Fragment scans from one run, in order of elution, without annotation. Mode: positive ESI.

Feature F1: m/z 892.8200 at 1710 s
"peak_mz","RelativeIntensity %"
"875.9332","24"
"619.7097","23"
"618.5940","27"
"605.5904","26"
"604.5934","26"
"593.5844","71"
"592.5958","100"
"591.5872","46"
"579.5628","22"
"578.5770","31"

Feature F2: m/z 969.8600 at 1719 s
"peak_mz","RelativeIntensity %"
"952.9175","100"
"934.9111","11"
"670.6691","34"
"669.6685","14"
"656.6171","8"
"642.6061","6"
"632.6157","8"
"618.6275","9"
"604.5739","10"
"603.5911","6"

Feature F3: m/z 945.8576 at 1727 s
"peak_mz","RelativeIntensity %"
"929.0572","46"
"927.9860","100"
"910.0887","15"
"645.6958","25"
"644.6774","23"
"643.7047","24"
"642.7190","17"
"607.6580","30"
"606.6982","23"
"593.6964","15"

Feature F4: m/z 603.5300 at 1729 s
"peak_mz","RelativeIntensity %"
"529.5360","17"
"339.3037","29"
"321.2860","19"
"265.2784","100"
"247.2427","24"
"165.1306","4"
"163.1139","4"
"151.1623","4"
"149.1210","8"
"135.1114","10"

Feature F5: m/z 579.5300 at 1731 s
"peak_mz","RelativeIntensity %"
"313.3356","13"
"267.2859","62"
"266.2925","54"
"265.2927","48"
"248.2847","12"
"240.2706","24"
"239.2749","100"
"151.1992","15"
"137.1424","21"
"123.1513","16"

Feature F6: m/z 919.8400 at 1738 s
"peak_mz","RelativeIntensity %"
"902.9984","26"
"902.0717","8"
"632.6802","27"
"631.6782","20"
"620.6824","100"
"619.7255","77"
"604.6577","37"
"603.6493","33"
"592.6773","35"
"591.6457","26"

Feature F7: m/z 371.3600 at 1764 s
"peak_mz","RelativeIntensity %"
"288.2918","48"
"274.2747","43"
"260.2960","62"
"259.2516","41"
"258.2464","63"
"244.2303","100"
"243.2507","46"
"230.2139","38"
"216.2295","40"
"204.1949","36"

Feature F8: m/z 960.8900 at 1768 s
"peak_mz","RelativeIntensity %"
"944.0140","30"
"943.0977","46"
"688.7879","36"
"687.8022","19"
"686.7946","23"
"661.7164","27"
"660.7575","100"
"659.8474","48"
"632.7199","23"
"604.6956","35"

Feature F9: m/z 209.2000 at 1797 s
"peak_mz","RelativeIntensity %"
"191.0767","83"
"190.0420","4"
"167.0463","46"
"149.0669","100"
"139.1812","5"

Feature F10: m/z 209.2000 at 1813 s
"peak_mz","RelativeIntensity %"
"191.0327","76"
"167.0832","46"
"166.1105","3"
"149.0218","100"

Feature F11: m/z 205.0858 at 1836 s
"peak_mz","RelativeIntensity %"
"205.0862","100"
"187.1126","15"
"177.1286","16"
"177.0927","25"
"163.1122","21"
"159.1164","40"
"147.0031","30"
"135.1151","14"
"126.0124","12"
"109.0846","14"

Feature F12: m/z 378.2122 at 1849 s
"peak_mz","RelativeIntensity %"
"298.0686","10"
"297.0670","9"
"280.0578","100"
"279.0540","65"
"262.0474","63"
"261.0439","45"
"236.0679","26"
"235.0650","26"
"207.1755","7"
"141.0942","8"

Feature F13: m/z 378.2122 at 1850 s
"peak_mz","RelativeIntensity %"
"361.2085","51"
"360.3231","100"
"342.1947","14"
"318.3234","33"
"248.2108","14"
"141.1030","20"
"123.0950","17"
"115.0724","19"
"99.0963","20"
"97.0825","17"

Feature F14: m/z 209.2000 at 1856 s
"peak_mz","RelativeIntensity %"
"190.9753","77"
"182.2348","6"
"167.0007","50"
"148.9951","100"
"139.1531","3"

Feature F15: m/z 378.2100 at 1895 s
"peak_mz","RelativeIntensity %"
"361.2484","100"
"359.7025","81"
"334.2657","32"
"320.2173","34"
"317.9923","56"
"290.2644","32"
"248.2140","41"
"157.1298","41"
"113.1351","44"
"99.0657","38"

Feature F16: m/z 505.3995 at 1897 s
"peak_mz","RelativeIntensity %"
"496.8491","14"
"488.3759","22"
"487.4594","100"
"469.3897","18"
"459.4838","14"
"447.2855","24"
"446.5255","12"
"445.2494","48"
"417.3915","18"
"375.1768","14"

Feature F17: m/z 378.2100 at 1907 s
"peak_mz","RelativeIntensity %"
"360.1588","10"
"298.0678","19"
"289.2519","9"
"280.0573","100"
"279.0540","89"
"262.0473","75"
"261.0438","40"
"236.0684","16"
"235.0647","19"
"123.0805","10"

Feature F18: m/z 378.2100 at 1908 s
"peak_mz","RelativeIntensity %"
"361.3089","75"
"360.1928","100"
"359.2906","27"
"320.3051","32"
"319.3529","22"
"318.1340","40"
"293.1400","26"
"113.1375","20"
"101.0912","26"
"99.1291","26"

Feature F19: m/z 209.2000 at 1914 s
"peak_mz","RelativeIntensity %"
"190.9987","63"
"167.0511","46"
"149.0047","100"
"139.1692","4"

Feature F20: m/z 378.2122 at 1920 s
"peak_mz","RelativeIntensity %"
"360.1224","11"
"298.0677","16"
"297.0653","15"
"280.0576","100"
"279.0541","86"
"262.0475","82"
"261.0439","50"
"236.0678","31"
"235.0655","29"
"99.0445","10"

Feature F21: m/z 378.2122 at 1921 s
"peak_mz","RelativeIntensity %"
"361.1991","67"
"360.2715","100"
"318.1196","39"
"315.0141","16"
"293.1330","19"
"248.0950","17"
"123.1371","15"
"111.1205","16"
"99.1091","21"
"97.0912","19"

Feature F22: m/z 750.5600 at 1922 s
"peak_mz","RelativeIntensity %"
"733.7321","26"
"732.7509","100"
"731.7805","24"
"714.6219","14"
"691.9165","24"
"690.6786","54"
"689.7779","22"
"687.6352","19"
"665.3241","37"
"603.6697","16"

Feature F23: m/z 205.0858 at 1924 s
"peak_mz","RelativeIntensity %"
"205.0862","100"
"187.1132","23"
"163.1117","24"
"159.1164","38"
"148.8202","13"
"147.0031","35"
"145.0235","12"
"135.1170","15"

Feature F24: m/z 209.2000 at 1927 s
"peak_mz","RelativeIntensity %"
"191.0725","66"
"167.0614","52"
"149.0695","100"

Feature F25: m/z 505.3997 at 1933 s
"peak_mz","RelativeIntensity %"
"505.3940","94"
"496.9356","12"
"488.3224","35"
"487.3848","100"
"486.6757","21"
"469.3589","15"
"447.2410","28"
"445.3431","34"
"431.2385","12"
"417.2929","32"

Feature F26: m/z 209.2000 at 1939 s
"peak_mz","RelativeIntensity %"
"191.0779","76"
"190.2340","9"
"167.0490","50"
"149.0504","100"

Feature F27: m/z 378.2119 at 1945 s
"peak_mz","RelativeIntensity %"
"361.2127","53"
"360.2918","100"
"359.4392","24"
"342.2078","20"
"332.2762","17"
"320.1813","18"
"318.0381","44"
"157.2008","18"
"101.0231","20"
"97.1330","17"

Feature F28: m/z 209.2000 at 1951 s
"peak_mz","RelativeIntensity %"
"191.1979","71"
"182.2151","3"
"167.0460","57"
"163.1805","2"
"149.0234","100"
"139.1796","5"

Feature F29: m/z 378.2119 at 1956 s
"peak_mz","RelativeIntensity %"
"360.1138","11"
"298.0690","16"
"280.0577","100"
"279.0545","62"
"262.0471","66"
"261.0439","35"
"236.0671","34"
"235.0639","22"
"99.0441","11"
"97.0643","14"

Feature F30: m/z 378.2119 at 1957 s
"peak_mz","RelativeIntensity %"
"361.2497","56"
"360.3157","100"
"343.2120","15"
"320.3665","17"
"319.3884","20"
"318.1346","29"
"290.2589","16"
"289.3603","21"
"115.1366","19"
"97.0917","18"

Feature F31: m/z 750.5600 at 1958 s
"peak_mz","RelativeIntensity %"
"733.6451","44"
"732.6691","100"
"731.8538","43"
"714.4791","32"
"692.5967","40"
"690.7298","39"
"689.8289","44"
"665.4183","44"
"494.5164","27"
"493.6769","29"

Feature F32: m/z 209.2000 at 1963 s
"peak_mz","RelativeIntensity %"
"191.0139","76"
"166.9860","50"
"149.0259","100"

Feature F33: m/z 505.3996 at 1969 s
"peak_mz","RelativeIntensity %"
"488.2498","38"
"487.2875","100"
"469.3552","18"
"459.4504","16"
"447.2626","28"
"445.2715","46"
"443.3478","12"
"417.2149","24"
"375.2834","12"
"329.3078","12"

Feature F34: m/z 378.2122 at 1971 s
"peak_mz","RelativeIntensity %"
"361.3098","58"
"360.1888","100"
"359.3122","30"
"343.2106","25"
"336.0938","14"
"320.2003","24"
"317.9916","39"
"157.1663","14"
"99.1055","26"
"97.1179","23"

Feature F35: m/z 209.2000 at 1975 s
"peak_mz","RelativeIntensity %"
"191.0123","80"
"167.0661","38"
"149.0066","100"

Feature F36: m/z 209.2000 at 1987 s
"peak_mz","RelativeIntensity %"
"191.0421","88"
"182.2278","7"
"167.0745","54"
"149.0383","100"

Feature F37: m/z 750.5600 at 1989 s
"peak_mz","RelativeIntensity %"
"733.6264","30"
"732.8213","100"
"731.8693","27"
"715.5848","26"
"714.3759","17"
"692.5267","47"
"690.5940","53"
"689.8376","30"
"665.5103","26"
"652.8506","20"

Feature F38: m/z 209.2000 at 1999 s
"peak_mz","RelativeIntensity %"
"191.0175","83"
"189.8043","3"
"167.0401","55"
"149.0338","100"

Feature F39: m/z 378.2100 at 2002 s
"peak_mz","RelativeIntensity %"
"360.2529","9"
"360.2288","9"
"298.0674","12"
"280.0580","100"
"279.0536","57"
"262.0471","54"
"261.0432","41"
"236.0678","9"
"111.0803","11"
"97.0641","12"

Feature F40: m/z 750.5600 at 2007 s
"peak_mz","RelativeIntensity %"
"733.4753","36"
"732.6503","100"
"731.9575","40"
"715.1975","36"
"706.0932","22"
"692.4760","34"
"690.4596","62"
"689.3792","34"
"665.6127","24"
"652.5313","20"

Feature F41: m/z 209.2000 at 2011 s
"peak_mz","RelativeIntensity %"
"191.0321","79"
"166.9877","54"
"149.0307","100"
"139.1664","3"

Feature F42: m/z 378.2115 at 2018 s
"peak_mz","RelativeIntensity %"
"361.1945","55"
"360.2822","100"
"342.1318","16"
"318.0744","49"
"292.9712","16"
"261.8546","16"
"157.1384","17"
"115.1084","19"
"101.0730","18"
"99.0877","16"

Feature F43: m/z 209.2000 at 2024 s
"peak_mz","RelativeIntensity %"
"191.0793","72"
"167.0467","50"
"149.0139","100"
"139.0851","4"

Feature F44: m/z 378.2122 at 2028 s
"peak_mz","RelativeIntensity %"
"360.2130","10"
"280.0576","100"
"279.0544","58"
"262.0468","64"
"261.0435","50"
"254.0790","9"
"236.0680","34"
"235.0648","26"
"123.0791","10"
"99.0443","10"

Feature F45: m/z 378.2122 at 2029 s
"peak_mz","RelativeIntensity %"
"361.3191","39"
"360.2921","100"
"359.3599","18"
"343.2993","15"
"342.3544","15"
"334.1704","15"
"317.7343","14"
"315.3573","14"
"123.1493","22"
"99.0861","20"

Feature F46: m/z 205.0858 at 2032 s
"peak_mz","RelativeIntensity %"
"205.0862","100"
"187.1118","20"
"186.8076","16"
"163.1120","18"
"163.0756","18"
"159.1168","20"
"147.0033","22"
"135.1180","17"
"98.1236","16"
"92.9139","13"

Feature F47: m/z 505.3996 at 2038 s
"peak_mz","RelativeIntensity %"
"497.0793","10"
"488.3103","27"
"487.4006","100"
"486.6931","11"
"469.4142","12"
"447.0864","32"
"445.3218","29"
"443.5219","9"
"417.4565","13"
"329.2683","9"

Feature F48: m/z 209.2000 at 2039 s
"peak_mz","RelativeIntensity %"
"191.0705","80"
"167.0165","56"
"149.0016","100"
"139.1564","4"

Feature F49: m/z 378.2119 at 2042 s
"peak_mz","RelativeIntensity %"
"361.3124","51"
"360.3265","100"
"359.2265","32"
"320.2346","24"
"318.2727","32"
"262.0676","19"
"248.2932","28"
"157.0203","22"
"115.0688","25"
"99.0999","34"

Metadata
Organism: Homo sapiens
Acquired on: LTQ Orbitrap Velos
Study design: Human hepatocarcinoma cells (Huh7) were infected with Ebola virus or mock-treated and sampled over a 0-72 h time course for lipidomics. The design compares infected cells with time-matched mock controls.
Preparation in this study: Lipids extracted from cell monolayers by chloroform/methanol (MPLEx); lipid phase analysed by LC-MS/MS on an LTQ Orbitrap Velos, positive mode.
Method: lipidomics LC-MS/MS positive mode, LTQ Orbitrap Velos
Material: hepatocarcinoma cell line cells
Extract: chloroform/methanol lipid phase (MPLEx)
Time: 72 h
Treatment: Ebola virus infection
Dataset: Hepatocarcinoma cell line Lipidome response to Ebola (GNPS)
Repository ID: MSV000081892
